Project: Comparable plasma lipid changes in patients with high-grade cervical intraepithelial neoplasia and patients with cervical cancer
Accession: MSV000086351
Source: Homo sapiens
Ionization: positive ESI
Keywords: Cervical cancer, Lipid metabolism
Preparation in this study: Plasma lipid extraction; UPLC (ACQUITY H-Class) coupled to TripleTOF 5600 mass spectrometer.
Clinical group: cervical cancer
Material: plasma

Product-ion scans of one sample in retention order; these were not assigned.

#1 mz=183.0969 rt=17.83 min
Abundant: 165.993,142.000,141.996,141.993,124.971. Less abundant: 183.094,141.961,141.105,124.965.

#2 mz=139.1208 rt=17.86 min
Abundant: 139.124,139.120. Less abundant: 97.077. Low abundance: 120.984,120.971,111.086,109.073,105.960,105.064,98.100,97.075,83.065,81.072,79.959,70.028.

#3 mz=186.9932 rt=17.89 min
Abundant: 186.994,105.032,105.029,105.027,104.992. Less abundant: 169.964.

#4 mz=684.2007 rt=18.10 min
Abundant: 684.211,684.199,684.192. Less abundant: 221.081. Low abundance: 622.807,622.751,621.979,621.785,604.857,561.796,559.979,559.836,476.849,429.098,400.983,341.014,337.211,198.023.

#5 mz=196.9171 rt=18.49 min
Abundant: 196.917. Less abundant: 155.112,155.085,155.082,155.077,152.932,152.922,113.034,113.030.

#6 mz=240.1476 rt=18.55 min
Abundant: 223.119,198.091,180.970,127.087,127.082. Less abundant: 223.160,223.092,212.169,198.969,198.154,198.123.

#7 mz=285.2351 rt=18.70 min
Abundant: 240.152,222.976,184.097,59.064.

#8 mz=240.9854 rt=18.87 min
Abundant: 240.987,180.980.

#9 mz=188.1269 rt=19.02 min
Abundant: 146.922,146.915. Less abundant: 188.125,146.962,146.912,128.107. Low abundance: 59.064.

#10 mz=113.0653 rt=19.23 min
Abundant: 113.064,69.039. Less abundant: 85.003,84.993,84.083,84.067,56.054.

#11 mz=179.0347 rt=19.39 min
Abundant: 179.037,179.033. Less abundant: 148.990,133.074,120.987,120.980,120.054,120.047,119.049,96.055,95.085,59.061,59.050,58.080,58.073.

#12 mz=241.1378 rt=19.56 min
Abundant: 241.140,180.976.

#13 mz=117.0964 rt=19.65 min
Abundant: 98.976,98.971,75.104,74.100,74.098,74.095,59.067,59.061. Less abundant: 72.049,69.039,54.993,54.986.

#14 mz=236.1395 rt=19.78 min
Abundant: 236.140. Less abundant: 219.125,159.057,158.009,154.117,113.055,104.071.
